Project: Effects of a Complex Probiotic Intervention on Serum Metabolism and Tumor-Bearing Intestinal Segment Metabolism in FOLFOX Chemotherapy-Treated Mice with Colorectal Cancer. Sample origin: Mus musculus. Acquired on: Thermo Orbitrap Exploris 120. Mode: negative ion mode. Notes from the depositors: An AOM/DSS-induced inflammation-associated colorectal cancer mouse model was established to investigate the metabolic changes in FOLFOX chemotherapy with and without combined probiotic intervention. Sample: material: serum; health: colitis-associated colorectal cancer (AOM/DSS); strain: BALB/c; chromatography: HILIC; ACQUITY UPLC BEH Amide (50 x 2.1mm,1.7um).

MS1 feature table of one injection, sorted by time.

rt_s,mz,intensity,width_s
108,654.228,3.3e5,5
108,908.563,3.3e5,3
108,638.254,3.3e5,6
108,912.594,3.1e5,3
108,1122.630,2.7e5,3
108,76.970,2.6e5,5
108,660.303,2.5e5,4
108,910.576,2.5e5,5
108,669.445,2.3e5,5
108,628.409,2.0e5,4
108,663.277,2.0e5,3
108,325.183,1.9e5,13
108,536.385,1.8e5,3
108,865.647,1.8e5,9
108,221.154,1.7e5,13
108,254.062,1.5e5,6
108,818.588,1.4e5,7
109,435.250,1.7e6,3
109,1081.687,1.3e6,5
109,506.323,1.2e6,5
109,492.344,1.0e6,6
109,193.050,5.8e5,4
109,618.288,5.7e5,4
109,632.262,5.5e5,4
109,634.261,4.4e5,5
109,614.275,4.2e5,3
109,459.250,4.0e5,4
109,624.387,3.8e5,3
109,643.309,3.7e5,5
109,401.208,3.5e5,3
109,139.037,3.4e5,3
109,1125.710,3.3e5,3
109,796.367,2.8e5,3
109,215.021,2.0e5,7
109,700.322,1.8e5,3
109,642.333,1.7e5,3
109,1107.697,1.5e5,4
109,614.394,6.9e5,5
109,514.305,5.3e5,5
109,640.334,4.7e5,5
